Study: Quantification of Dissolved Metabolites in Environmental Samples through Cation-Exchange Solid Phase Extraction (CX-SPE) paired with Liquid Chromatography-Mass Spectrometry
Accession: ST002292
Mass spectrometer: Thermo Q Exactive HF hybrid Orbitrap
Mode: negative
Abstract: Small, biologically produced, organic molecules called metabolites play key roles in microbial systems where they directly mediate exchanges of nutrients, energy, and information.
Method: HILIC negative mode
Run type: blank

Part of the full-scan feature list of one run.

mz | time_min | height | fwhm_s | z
239.995 | 7.00 | 8.6e4 | 12 | -
634.083 | 7.00 | 7.1e4 | 11 | -
444.977 | 7.00 | 6.5e4 | 13 | -
283.638 | 7.00 | 6.4e4 | 208 | -
168.030 | 7.00 | 5.8e4 | 21 | -
283.629 | 7.00 | 5.5e4 | 252 | -
212.133 | 7.00 | 5.4e4 | 75 | -
143.071 | 7.00 | 4.7e4 | 18 | -
459.066 | 7.02 | 3.7e5 | 9 | -
136.040 | 7.02 | 3.3e5 | 10 | -
120.056 | 7.02 | 3.0e5 | 7 | -
373.968 | 7.02 | 2.9e5 | 16 | -
114.935 | 7.02 | 2.8e5 | 31 | -
389.047 | 7.02 | 1.9e5 | 16 | -
304.204 | 7.02 | 1.8e5 | 12 | -
210.060 | 7.02 | 1.4e5 | 16 | -
304.193 | 7.02 | 1.3e5 | 12 | -
283.985 | 7.02 | 1.3e5 | 13 | -
134.047 | 7.02 | 1.1e5 | 6 | -
141.001 | 7.02 | 9.3e4 | 77 | -
422.995 | 7.03 | 3.6e5 | 12 | -
261.977 | 7.03 | 1.9e5 | 17 | -
200.734 | 7.03 | 1.3e5 | 11 | -
237.958 | 7.03 | 1.0e5 | 12 | -
718.129 | 7.03 | 8.9e4 | 8 | -
85.040 | 7.03 | 7.1e4 | 12 | -
169.834 | 7.03 | 6.1e4 | 23 | -
95.984 | 7.03 | 4.8e4 | 16 | -
101.060 | 7.05 | 1.7e5 | 124 | -
156.996 | 7.05 | 1.2e5 | 15 | -
136.891 | 7.05 | 5.8e4 | 18 | -
375.964 | 7.05 | 5.0e4 | 8 | -
61.017 | 7.06 | 1.6e5 | 11 | -
214.082 | 7.06 | 1.3e5 | 16 | -
269.104 | 7.06 | 9.7e4 | 15 | -
92.050 | 7.06 | 8.5e4 | 129 | -
257.962 | 7.06 | 6.0e4 | 16 | -
374.969 | 7.06 | 5.5e4 | 12 | -
217.007 | 7.06 | 5.0e4 | 10 | -
191.009 | 7.08 | 2.2e5 | 14 | -
240.516 | 7.08 | 1.5e5 | 20 | -
61.036 | 7.08 | 8.3e4 | 11 | -
622.178 | 7.08 | 5.8e4 | 14 | -
123.044 | 7.08 | 5.1e4 | 21 | -
305.013 | 7.09 | 1.0e5 | 22 | -
149.986 | 7.09 | 9.5e4 | 64 | -
196.065 | 7.09 | 7.6e4 | 6 | -
229.063 | 7.09 | 5.8e4 | 88 | -
241.218 | 7.09 | 4.6e4 | 18 | -
189.981 | 7.11 | 1.9e5 | 11 | -
451.946 | 7.11 | 9.8e4 | 19 | -
61.027 | 7.11 | 8.7e4 | 16 | -
166.014 | 7.11 | 7.0e4 | 17 | -
212.018 | 7.11 | 6.1e4 | 4 | -
61.001 | 7.13 | 3.0e5 | 7 | -
133.051 | 7.13 | 2.8e5 | 15 | -
258.045 | 7.13 | 2.7e5 | 11 | -
198.079 | 7.13 | 1.7e5 | 4 | -
144.056 | 7.13 | 1.7e5 | 6 | -
167.053 | 7.13 | 1.5e5 | 6 | -
108.019 | 7.13 | 1.5e5 | 7 | -
149.046 | 7.13 | 1.4e5 | 19 | -
135.067 | 7.13 | 1.3e5 | 18 | -
133.040 | 7.13 | 1.0e5 | 12 | -
183.526 | 7.13 | 9.1e4 | 17 | -
135.030 | 7.13 | 8.1e4 | 4 | -
183.067 | 7.13 | 8.0e4 | 40 | -
213.502 | 7.13 | 7.4e4 | 15 | -
100.960 | 7.13 | 5.3e4 | 22 | -
284.981 | 7.13 | 5.2e4 | 7 | -
179.057 | 7.13 | 5.1e4 | 11 | -
119.034 | 7.14 | 1.3e5 | 44 | -
227.648 | 7.14 | 5.3e4 | 43 | -
204.491 | 7.16 | 1.1e5 | 10 | -
61.027 | 7.16 | 5.8e4 | 16 | -
406.991 | 7.17 | 1.1e5 | 13 | -
366.996 | 7.17 | 9.2e4 | 14 | -
183.992 | 7.19 | 4.0e5 | 13 | -
79.956 | 7.22 | 2.9e5 | 6 | -
135.056 | 7.22 | 7.5e4 | 12 | -
84.019 | 7.22 | 6.9e4 | 5 | -
98.035 | 7.22 | 5.1e4 | 7 | -
121.051 | 7.23 | 3.7e5 | 16 | -
130.040 | 7.23 | 3.5e5 | 13 | -
105.045 | 7.23 | 3.2e5 | 24 | -
68.013 | 7.23 | 3.1e5 | 4 | -
134.035 | 7.23 | 3.0e5 | 24 | -
136.051 | 7.23 | 2.7e5 | 5 | -
114.935 | 7.23 | 2.6e5 | 18 | -
133.051 | 7.23 | 2.5e5 | 6 | -
161.045 | 7.23 | 2.2e5 | 14 | -
107.024 | 7.23 | 1.8e5 | 4 | -
65.997 | 7.23 | 1.6e5 | 5 | -
108.056 | 7.23 | 1.4e5 | 5 | -
97.040 | 7.23 | 1.1e5 | 10 | -
197.009 | 7.23 | 1.1e5 | 15 | -
162.078 | 7.23 | 1.1e5 | 13 | -
121.040 | 7.23 | 1.1e5 | 20 | -
146.035 | 7.23 | 7.9e4 | 13 | -
184.493 | 7.23 | 7.7e4 | 9 | -
191.094 | 7.23 | 6.1e4 | 12 | -
164.083 | 7.23 | 5.5e4 | 36 | -
204.089 | 7.23 | 4.9e4 | 14 | -
266.068 | 7.25 | 3.3e5 | 11 | 1
194.082 | 7.25 | 4.7e4 | 8 | -
185.105 | 7.27 | 8.7e4 | 13 | -
164.002 | 7.27 | 6.9e4 | 14 | -
194.046 | 7.27 | 4.8e4 | 14 | -
90.009 | 7.28 | 1.9e5 | 12 | -
238.036 | 7.28 | 1.1e5 | 12 | -
227.093 | 7.28 | 1.1e5 | 50 | -
233.013 | 7.28 | 6.3e4 | 8 | -
110.939 | 7.28 | 5.9e4 | 72 | -
174.067 | 7.28 | 5.4e4 | 18 | -
158.046 | 7.28 | 5.2e4 | 13 | -
237.090 | 7.28 | 4.9e4 | 20 | -
142.040 | 7.28 | 4.8e4 | 10 | -
131.036 | 7.30 | 3.5e5 | 17 | -
118.040 | 7.30 | 3.0e5 | 12 | -
215.129 | 7.30 | 1.7e5 | 13 | -
168.058 | 7.30 | 1.5e5 | 185 | -
107.060 | 7.30 | 1.0e5 | 12 | -
243.088 | 7.30 | 7.0e4 | 10 | -
156.066 | 7.30 | 6.5e4 | 49 | -
184.001 | 7.30 | 6.3e4 | 18 | -
203.009 | 7.31 | 1.9e5 | 19 | -
198.997 | 7.31 | 1.6e5 | 17 | 2
146.072 | 7.31 | 1.5e5 | 22 | -
89.013 | 7.31 | 1.1e5 | 7 | -
371.220 | 7.31 | 1.0e5 | 14 | -
173.083 | 7.33 | 1.2e5 | 24 | -
93.008 | 7.34 | 1.3e5 | 12 | -
455.060 | 7.34 | 5.9e4 | 12 | -
82.029 | 7.36 | 3.4e5 | 17 | -
68.013 | 7.36 | 3.3e5 | 6 | -
163.062 | 7.36 | 3.3e5 | 19 | -
107.043 | 7.36 | 2.8e5 | 11 | -
148.051 | 7.36 | 2.8e5 | 23 | -
133.051 | 7.36 | 2.5e5 | 7 | -
110.035 | 7.36 | 2.4e5 | 7 | -
124.051 | 7.36 | 2.4e5 | 12 | -
159.067 | 7.36 | 2.4e5 | 23 | -
122.035 | 7.36 | 2.2e5 | 7 | -
150.067 | 7.36 | 2.2e5 | 12 | -
66.009 | 7.36 | 2.1e5 | 5 | -
95.024 | 7.36 | 2.1e5 | 19 | -
111.055 | 7.36 | 2.0e5 | 7 | -
147.067 | 7.36 | 1.9e5 | 24 | -
138.067 | 7.36 | 1.8e5 | 7 | -
162.067 | 7.36 | 1.5e5 | 8 | -
108.019 | 7.36 | 1.4e5 | 5 | -
149.046 | 7.36 | 1.2e5 | 7 | -
134.072 | 7.36 | 1.1e5 | 7 | -
202.073 | 7.36 | 1.0e5 | 7 | -
67.029 | 7.36 | 9.6e4 | 6 | -
76.987 | 7.36 | 9.5e4 | 12 | -
111.019 | 7.36 | 9.5e4 | 18 | -
69.008 | 7.36 | 8.9e4 | 13 | -
138.030 | 7.36 | 7.1e4 | 10 | -
104.025 | 7.36 | 7.0e4 | 4 | -
98.035 | 7.36 | 6.8e4 | 5 | -
84.019 | 7.36 | 6.6e4 | 15 | -
220.012 | 7.36 | 6.3e4 | 24 | -
160.062 | 7.36 | 5.9e4 | 38 | -
140.046 | 7.36 | 5.6e4 | 4 | -
148.062 | 7.36 | 4.8e4 | 11 | -
198.501 | 7.38 | 3.5e5 | 14 | 2
167.053 | 7.38 | 1.5e5 | 15 | -
212.005 | 7.38 | 1.0e5 | 9 | -
199.098 | 7.38 | 6.9e4 | 67 | -
378.146 | 7.38 | 6.5e4 | 60 | -
167.002 | 7.38 | 5.2e4 | 11 | -
61.004 | 7.38 | 4.6e4 | 17 | -
224.987 | 7.39 | 9.6e4 | 10 | -
79.956 | 7.41 | 2.8e5 | 7 | -
140.986 | 7.44 | 3.1e5 | 87 | -
94.962 | 7.44 | 4.9e4 | 39 | -
61.026 | 7.44 | 4.9e4 | 7 | -
116.928 | 7.45 | 3.4e5 | 48 | -
164.035 | 7.45 | 1.5e5 | 20 | -
117.928 | 7.45 | 5.7e4 | 107 | -
209.999 | 7.47 | 1.7e5 | 20 | 2
166.018 | 7.48 | 1.4e5 | 19 | -
61.027 | 7.50 | 5.2e4 | 6 | -
122.035 | 7.51 | 1.7e5 | 5 | -
195.997 | 7.51 | 6.4e4 | 23 | -
171.947 | 7.51 | 4.8e4 | 11 | -
114.019 | 7.53 | 3.6e5 | 16 | -
184.109 | 7.53 | 7.6e4 | 87 | -
377.143 | 7.55 | 3.5e5 | 205 | -
250.037 | 7.55 | 2.4e5 | 196 | -
203.999 | 7.55 | 2.3e5 | 13 | 2
199.007 | 7.55 | 7.8e4 | 12 | -
179.057 | 7.55 | 5.5e4 | 6 | -
204.487 | 7.55 | 5.1e4 | 18 | -
178.062 | 7.55 | 4.6e4 | 15 | -
195.992 | 7.56 | 2.1e5 | 21 | 2
103.039 | 7.56 | 1.7e5 | 21 | -
255.026 | 7.56 | 1.5e5 | 17 | 1
254.013 | 7.56 | 5.6e4 | 11 | -
